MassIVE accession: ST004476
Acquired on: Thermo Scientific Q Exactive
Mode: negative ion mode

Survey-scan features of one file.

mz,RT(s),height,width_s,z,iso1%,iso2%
594.961,1045,6.3e5,4,2,46,-
650.987,1045,4.5e5,5,-,-,-
468.945,1045,4.0e5,4,-,-,-
606.970,1045,3.7e5,2,-,-,-
729.944,1045,3.1e5,2,-,-,-
636.464,1045,2.8e5,2,-,-,-
568.985,1046,9.1e5,6,1,11,-
561.975,1046,4.9e5,3,-,-,-
756.951,1046,4.9e5,4,-,-,-
254.967,1046,3.2e5,5,-,-,-
427.964,1046,3.0e5,4,-,-,-
463.969,1046,3.0e5,3,-,-,-
542.480,1046,2.6e5,4,-,-,-
540.969,1046,2.2e5,4,-,-,-
226.027,1046,1.2e5,3,-,-,-
502.956,1046,1.1e5,3,-,-,-
142.012,1046,8.0e5,8,-,-,-
674.948,1046,6.2e5,3,-,-,-
630.959,1046,5.8e5,4,-,-,-
688.944,1046,5.6e5,4,-,-,-
240.973,1046,5.0e5,6,-,-,-
614.929,1046,4.7e5,3,-,-,-
553.959,1046,4.7e5,3,-,-,-
444.991,1046,3.9e5,4,-,-,-
778.934,1046,3.8e5,5,1,24,-
471.956,1046,3.1e5,2,-,-,-
958.915,1046,2.8e5,2,-,-,-
570.961,1046,2.6e5,1,-,-,-
704.919,1046,2.6e5,2,-,-,-
592.969,1046,2.3e5,4,-,-,-
684.952,1046,2.2e5,2,-,-,-
720.950,1046,2.1e5,5,-,-,-
542.967,1046,2.1e5,4,-,-,-
99.039,1046,1.9e5,8,-,-,-
306.982,1046,1.8e5,2,-,-,-
794.909,1046,1.8e5,1,-,-,-
321.991,1046,1.5e5,5,-,-,-
920.957,1046,1.4e5,3,-,-,-
329.987,1046,7.4e5,10,-,-,-
606.941,1046,6.9e5,4,-,-,-
524.938,1046,5.6e5,4,-,-,-
458.966,1046,5.5e5,4,-,-,-
486.982,1046,5.0e5,6,-,-,-
494.969,1046,5.0e5,6,-,-,-
544.940,1046,3.5e5,4,-,-,-
72.009,1046,3.1e5,2,-,-,-
592.946,1046,3.1e5,3,-,-,-
404.979,1046,3.1e5,3,-,-,-
584.959,1046,2.5e5,2,-,-,-
638.947,1046,2.4e5,3,-,-,-
565.968,1046,2.1e5,4,-,-,-
322.975,1046,1.9e5,4,-,-,-
900.930,1046,1.7e5,1,-,-,-
786.919,1046,1.4e5,2,-,-,-
213.085,1047,7.0e5,6,-,-,-
120.038,1047,4.7e5,9,-,-,-
462.938,1047,4.7e5,6,-,-,-
512.957,1047,4.1e5,2,-,-,-
180.037,1047,3.9e5,3,-,-,-
358.953,1047,3.2e5,5,-,-,-
265.074,1047,2.7e5,4,-,-,-
181.087,1047,2.3e5,12,-,-,-
484.920,1047,2.2e5,1,-,-,-
647.943,1047,2.1e5,3,-,-,-
137.027,1047,2.0e5,2,-,-,-
690.923,1047,1.7e5,2,-,-,-
466.953,1047,7.3e5,4,-,-,-
516.951,1047,6.6e5,6,-,-,-
197.048,1047,6.2e5,3,-,-,-
548.956,1047,6.1e5,4,-,-,-
696.931,1047,4.1e5,3,-,-,-
362.987,1047,4.1e5,3,-,-,-
510.943,1047,3.9e5,4,-,-,-
120.017,1047,3.5e5,3,-,-,-
509.967,1047,2.8e5,5,-,-,-
98.975,1047,2.2e5,7,-,-,-
428.959,1047,2.1e5,2,-,-,-
236.065,1047,1.9e5,2,-,-,-
410.003,1047,1.7e5,5,-,-,-
198.981,1047,1.5e5,2,-,-,-
510.962,1047,1.4e5,3,-,-,-
298.931,1047,8.1e5,7,-,-,-
376.963,1047,6.3e5,4,-,-,-
442.935,1047,4.9e5,4,-,-,-
227.005,1047,3.2e5,2,-,-,-
340.989,1047,2.0e5,12,-,-,-
483.965,1047,2.0e5,5,-,-,-
365.964,1047,1.9e5,5,-,-,-
712.904,1047,1.8e5,1,-,-,-
556.944,1047,1.6e5,4,-,-,-
384.950,1048,9.1e5,4,-,-,-
166.983,1048,8.5e5,2,-,-,-
380.934,1048,7.2e5,6,-,-,-
386.942,1048,4.3e5,7,-,-,-
532.925,1048,4.1e5,3,-,-,-
294.960,1048,3.9e5,5,-,-,-
278.929,1048,3.2e5,4,-,-,-
330.989,1048,3.0e5,5,-,-,-
264.008,1048,2.4e5,7,-,-,-
622.915,1048,2.4e5,3,-,-,-
